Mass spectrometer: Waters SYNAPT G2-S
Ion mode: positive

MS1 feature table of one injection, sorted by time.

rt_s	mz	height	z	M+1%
986	284.321	4.2e2	-	-
986	912.210	5.7e2	1	35
986	874.234	5.7e2	-	-
986	393.035	4.1e2	-	-
986	607.038	3.8e2	-	-
986	515.517	3.8e2	-	-
988	1130.254	5.5e2	-	-
991	605.036	4.6e2	-	-
992	1026.254	7.0e2	-	-
992	605.041	5.4e2	-	-
992	255.130	4.1e2	-	-
994	986.217	5.9e2	1	28
994	1060.240	6.9e2	-	-
994	836.190	4.1e2	-	-
995	713.034	3.8e2	-	-
995	1132.259	7.7e2	-	-
995	538.140	6.5e2	-	-
995	281.042	5.4e2	-	-
995	1170.280	4.8e2	-	-
995	391.039	4.5e2	-	-
995	711.044	4.3e2	-	-
995	875.222	3.9e2	-	-
995	614.151	3.9e2	-	-
995	251.027	3.6e2	-	-
996	910.227	6.0e2	-	-
996	607.039	4.3e2	-	-
996	337.085	4.3e2	-	-
996	349.100	4.7e2	1	19
996	486.484	7.4e2	-	-
996	103.020	6.4e2	-	-
996	459.458	5.0e2	-	-
996	951.249	4.4e2	-	-
996	987.229	3.6e2	-	-
999	338.037	4.1e2	-	-
999	1060.231	3.9e2	-	-
1001	136.011	4.0e2	-	-
1001	1060.260	3.9e2	-	-
1001	873.240	3.9e2	-	-
1007	875.231	4.2e2	-	-
1007	762.174	4.1e2	-	-
1010	605.035	5.0e2	-	-
1010	985.217	4.9e2	-	-
1010	1172.299	8.7e2	-	-
1010	762.184	7.0e2	1	36
1010	711.036	4.6e2	-	-
1011	613.155	8.1e2	-	-
1011	609.029	4.7e2	-	-
1011	605.039	4.5e2	-	-
1011	950.249	4.1e2	-	-
1011	1100.267	7.6e2	1	70
1011	984.240	6.2e2	-	-
1013	909.206	6.1e2	-	-
1013	713.029	4.4e2	-	-
1016	1023.263	6.9e2	-	-
1019	1175.293	3.7e2	-	-
1020	538.139	5.3e2	-	-
1020	346.167	7.8e2	-	-
1021	495.042	5.4e2	-	-
1021	119.014	4.7e2	-	-
1022	613.159	7.6e2	-	-
1022	609.032	4.9e2	-	-
1022	554.034	4.6e2	-	-
1022	1100.274	3.9e2	-	-
1022	614.154	3.7e2	-	-
1024	875.232	4.7e2	-	-
1024	947.228	4.3e2	-	-
1025	876.233	4.6e2	-	-
1025	1100.256	3.9e2	-	-
1026	450.029	5.1e2	-	-
1026	658.036	3.9e2	-	-
1026	660.033	4.7e2	-	-
1026	1099.282	4.7e2	-	-
1026	537.147	8.2e2	-	-
1027	1135.256	5.1e2	-	-
1027	1196.031	4.3e2	-	-
1027	763.180	3.8e2	-	-
1028	1059.253	5.7e2	-	-
1028	950.230	4.2e2	-	-
1033	1024.264	5.2e2	-	-
1033	951.236	5.1e2	1	45
1033	263.098	4.6e2	-	-
1033	711.037	4.0e2	-	-
1033	715.027	4.0e2	-	-
1033	1099.254	3.8e2	-	-
1033	1134.262	5.8e2	-	-
1033	487.486	5.0e2	-	-
1033	1175.280	3.9e2	-	-
1034	550.602	5.8e2	-	-
1034	554.032	3.6e2	-	-
1036	391.039	6.1e2	-	-
1036	103.020	5.4e2	-	-
1036	214.248	6.3e2	-	-
1036	459.457	5.6e2	-	-
1036	710.177	3.9e2	-	-
1038	129.035	6.7e2	-	-
1038	1133.242	4.5e2	-	-
1039	949.233	8.3e2	-	-
1039	983.221	7.5e2	-	-
1039	984.245	4.7e2	-	-
1039	762.190	7.3e2	1	39
1039	713.033	5.6e2	1	62
1039	660.035	4.9e2	-	-
1039	1192.033	4.0e2	-	-
1040	910.213	6.3e2	-	-
1040	614.159	3.7e2	-	-
1040	711.032	4.5e2	-	-
1043	133.029	4.5e2	-	-
1043	950.225	3.8e2	-	-
1044	607.032	7.0e2	-	-
1044	495.046	4.8e2	-	-
1044	1196.029	4.5e2	-	-
1044	710.168	4.3e2	-	-
1046	984.229	5.9e2	-	-
1046	605.038	5.4e2	-	-
1046	1099.275	4.0e2	-	-
1046	141.034	7.6e2	-	-
1047	1096.261	8.3e2	-	-
1047	395.032	3.9e2	-	-
1048	1058.248	6.0e2	-	-
1048	550.605	7.2e2	-	-
1048	799.206	6.7e2	1	54
1048	1174.294	5.5e2	-	-
1048	71.049	3.9e2	-	-
1049	836.196	6.4e2	-	-
1049	1025.251	4.5e2	-	-
1049	1194.038	4.0e2	-	-
1049	658.034	5.0e2	-	-
1049	93.000	4.7e2	-	-
1050	340.035	5.4e2	-	-
1050	799.214	4.7e2	-	-
1050	495.038	4.2e2	-	-
1050	1174.292	5.2e2	-	-
1050	1059.244	3.8e2	-	-
1050	950.231	6.1e2	-	-
1050	487.486	5.8e2	-	-
1050	614.159	3.8e2	-	-
1050	391.034	3.7e2	-	-
1050	550.039	3.9e2	-	-
1052	983.215	3.7e2	1	56
1052	799.211	5.1e2	-	-
1052	1192.033	4.9e2	-	-
1052	614.153	4.5e2	-	-
1052	801.214	4.1e2	-	-
1053	550.599	4.5e2	-	-
1053	762.188	5.6e2	-	-
1053	487.484	4.0e2	-	-
1054	875.233	7.7e2	-	-
1054	1099.266	4.5e2	-	-
1054	173.058	3.6e2	-	-
1054	459.458	5.9e2	-	-
1054	336.041	4.0e2	-	-
1054	242.277	5.4e2	-	-
1055	836.191	5.7e2	-	-
1058	713.033	7.2e2	-	-
1059	1133.254	4.8e2	-	-
1059	876.224	6.6e2	-	-
1059	442.042	5.8e2	-	-
1059	391.039	6.5e2	-	-
1059	713.040	5.6e2	-	-
1059	552.035	5.1e2	-	-
1059	711.037	4.5e2	-	-
1059	281.043	3.8e2	-	-
1059	1194.028	5.6e2	-	-
1059	613.162	6.7e2	-	-
1059	662.030	3.7e2	-	-
1060	487.488	5.2e2	-	-
1060	1024.264	5.0e2	-	-
1060	660.032	6.0e2	-	-
1060	515.521	5.9e2	-	-
1060	258.272	4.4e2	-	-
1060	1173.299	3.9e2	-	-
1061	538.133	5.0e2	-	-
1062	133.029	3.7e2	-	-
1062	714.034	4.0e2	-	-
1063	711.045	4.4e2	-	-
1063	799.215	7.7e2	-	-
1063	1058.234	5.7e2	-	-
1063	951.232	4.5e2	-	-
1064	495.042	6.7e2	-	-
1064	762.174	5.0e2	-	-
1064	762.195	3.8e2	-	-
1064	1098.268	7.5e2	-	-
1064	338.038	6.2e2	-	-
1064	1173.287	5.9e2	1	49
1065	1025.255	4.0e2	-	-
1066	230.240	3.7e2	-	-
1067	336.088	7.9e2	-	-
1067	1096.288	5.3e2	-	-
1067	985.222	3.8e2	-	-
1067	614.154	6.0e2	-	-
1067	281.041	5.5e2	-	-
1067	801.212	4.4e2	-	-
1067	1100.268	3.7e2	-	-
1067	1058.258	4.7e2	-	-
1067	710.175	3.8e2	-	-
1068	1021.266	8.5e2	-	-
1069	1172.272	6.4e2	-	-
1069	984.228	6.2e2	-	-
1069	393.035	6.6e2	-	-
1069	119.014	4.6e2	-	-
1070	1192.030	4.5e2	-	-
1071	337.084	4.4e2	-	-
1071	1133.253	4.1e2	-	-
1071	355.057	5.5e2	-	-
1071	603.041	5.3e2	-	-
1071	1194.039	3.9e2	-	-
1072	71.049	4.6e2	-	-
1072	1173.285	5.8e2	-	-
1072	1131.278	5.4e2	-	-
1072	505.026	3.7e2	-	-
1072	1171.299	7.1e2	-	-
1072	1058.243	6.1e2	-	-
1072	799.210	8.4e2	-	-
1072	550.604	7.0e2	-	-
1073	660.034	5.0e2	-	-
1073	1099.270	4.9e2	-	-
1073	1190.038	4.3e2	-	-
1073	711.035	4.8e2	-	-
1073	614.149	4.1e2	-	-
1074	554.036	4.2e2	-	-
1074	909.200	4.1e2	-	-
1074	552.036	5.3e2	-	-
1074	442.161	3.8e2	-	-
1075	950.247	7.3e2	-	-
1075	836.199	6.7e2	-	-
1075	715.030	5.4e2	-	-
1075	609.029	4.6e2	-	-
1075	1098.277	4.4e2	1	79
1075	603.037	4.3e2	-	-
1075	877.221	4.2e2	-	-
1075	550.042	3.7e2	-	-
1076	1024.252	7.7e2	-	-
1076	393.030	3.7e2	-	-
1077	1098.271	8.1e2	-	-
1077	712.038	5.4e2	-	-
1077	550.605	6.4e2	-	-
1077	113.004	4.3e2	-	-
1077	284.323	8.6e2	-	-
1077	611.027	4.0e2	-	-
1078	554.033	7.1e2	-	-
1078	550.039	3.6e2	-	-
1079	281.042	3.9e2	-	-
1079	688.168	8.7e2	-	-
1079	910.211	5.8e2	-	-
1079	1098.257	5.4e2	-	-
1079	1196.024	4.5e2	-	-
1080	1024.257	8.6e2	1	71
1080	115.019	5.2e2	-	-
1080	1169.294	5.0e2	-	-
1080	658.034	4.4e2	-	-
1080	285.324	3.9e2	-	-
1080	459.456	8.1e2	-	-
1080	1132.269	4.3e2	-	-
1080	801.206	5.6e2	-	-
1080	1192.034	4.8e2	-	-
1080	389.041	3.7e2	-	-
1081	391.038	6.1e2	-	-
1081	1132.256	6.2e2	-	-
1081	877.217	5.0e2	-	-
1081	1194.041	3.9e2	-	-
1082	1192.043	3.8e2	-	-
1082	877.227	4.3e2	-	-
1082	1173.278	3.9e2	-	-
1083	836.201	6.2e2	-	-
1083	552.036	5.3e2	-	-
1084	711.036	7.5e2	-	-
1086	660.031	3.8e2	-	-
1087	495.041	6.6e2	-	-
1087	133.029	3.6e2	-	-
1087	603.040	3.9e2	-	-
1087	336.040	3.7e2	-	-
1087	762.187	5.8e2	-	-
1087	1192.036	5.2e2	-	-
1087	503.032	6.5e2	-	-
1087	487.485	5.6e2	-	-
1087	93.000	4.0e2	-	-
1087	554.031	4.0e2	-	-
1088	710.177	4.6e2	1	45
1088	614.158	3.6e2	-	-
1088	552.035	7.1e2	-	-
1088	1132.253	4.6e2	-	-
1088	1171.269	4.2e2	-	-
1088	950.224	4.1e2	-	-
1089	1172.297	4.7e2	-	-
1089	539.139	4.0e2	-	-
1089	984.218	3.9e2	-	-
1089	818.064	3.7e2	-	-
1089	951.237	6.5e2	-	-
1089	538.133	4.2e2	-	-
1089	801.213	4.1e2	-	-
1089	556.032	4.0e2	-	-
1090	1131.247	6.1e2	-	-
1090	1194.038	4.6e2	-	-
1091	910.219	4.7e2	-	-
1091	1058.255	3.7e2	-	-
1091	1194.029	5.6e2	-	-
1091	393.036	4.5e2	-	-
1092	1198.025	4.6e2	-	-
1092	362.355	3.7e2	-	-
1093	836.205	5.8e2	-	-
1093	614.153	5.8e2	-	-
1093	1196.029	4.4e2	-	-
1093	1058.241	6.0e2	-	-
1093	1096.255	4.5e2	-	-
1093	487.490	4.5e2	-	-
1093	800.211	7.7e2	-	-
1093	242.277	5.1e2	-	-
1093	450.033	4.6e2	-	-
1094	336.085	5.0e2	-	-
1094	1058.257	4.5e2	-	-
1094	554.032	4.0e2	-	-
1094	688.168	7.8e2	-	-
1095	1172.295	4.1e2	1	98
1095	141.034	7.0e2	-	-
1095	355.059	4.1e2	-	-
1098	909.204	5.8e2	-	-
1100	1172.283	7.3e2	-	-
1100	393.035	6.2e2	-	-
1100	251.026	3.8e2	-	-
1100	1099.269	5.5e2	-	-
1100	662.031	4.0e2	-	-
1101	242.277	5.9e2	-	-
1101	1173.290	4.1e2	-	-
1101	459.457	8.6e2	-	-
1101	1098.269	8.5e2	-	-
1101	1025.253	6.2e2	-	-
1101	103.020	4.9e2	-	-
1102	983.240	6.1e2	-	-
1103	1021.244	7.8e2	-	-
1103	539.135	4.3e2	-	-
1103	1194.033	6.5e2	-	-
1103	799.200	4.7e2	-	-
1103	660.031	5.8e2	-	-
1103	984.229	6.5e2	1	57
1103	1057.258	6.1e2	-	-
1103	877.224	4.5e2	-	-
1104	801.207	5.9e2	-	-
1104	603.040	4.6e2	-	-
1104	658.038	4.4e2	-	-
1104	337.082	3.8e2	-	-
1104	442.042	7.2e2	-	-
1104	487.486	6.0e2	-	-
1104	800.222	4.3e2	-	-
1104	242.277	6.0e2	-	-
1104	336.081	3.7e2	-	-
1104	1100.267	3.6e2	-	-
1105	1024.261	7.1e2	-	-
1105	450.029	5.5e2	-	-
1105	762.190	7.7e2	-	-
1105	1196.027	7.1e2	-	-
1106	1132.249	4.3e2	1	87
1107	909.224	7.1e2	-	-
1107	1172.288	7.2e2	-	-
1107	984.229	6.4e2	-	-
1107	876.214	5.2e2	-	-
1108	503.030	8.4e2	-	-
1108	1196.044	5.5e2	-	-
1108	355.056	4.1e2	-	-
1108	1024.242	6.3e2	-	-
1108	712.039	5.6e2	-	-
1108	688.177	6.8e2	-	-
1108	554.033	5.8e2	-	-
1108	1173.289	4.5e2	-	-
1108	538.144	6.3e2	-	-
1108	338.038	5.4e2	-	-
1108	258.270	3.9e2	-	-
1110	607.033	8.1e2	-	-
1110	716.028	3.8e2	-	-
1110	161.043	4.0e2	-	-
1110	712.029	3.7e2	-	-
1113	910.215	7.4e2	-	-
1113	715.029	5.4e2	-	-
1114	495.041	6.1e2	-	-
1114	877.217	4.8e2	-	-
1114	984.238	4.8e2	-	-
1115	550.041	3.8e2	-	-
1115	1025.256	7.4e2	-	-
1115	660.037	5.5e2	-	-
1115	763.184	4.0e2	-	-
1115	487.489	3.8e2	-	-
1115	982.245	4.9e2	-	-
1116	1196.036	4.3e2	-	-
1117	951.252	4.3e2	-	-
1117	710.036	4.0e2	-	-
1117	115.019	6.6e2	-	-
1117	984.226	5.8e2	-	-
1117	103.021	5.0e2	-	-
1118	713.038	6.8e2	-	-
1118	603.040	4.5e2	-	-
1118	1131.277	4.4e2	-	-
1118	338.037	5.4e2	-	-
1118	349.100	4.1e2	-	-
1118	801.212	6.9e2	1	49
1118	609.030	5.3e2	-	-
1118	160.042	4.8e2	-	-
1118	1173.271	4.4e2	-	-
1119	550.604	6.9e2	-	-
1120	607.035	6.4e2	-	-
1120	710.173	5.2e2	-	-
1120	552.040	4.4e2	-	-
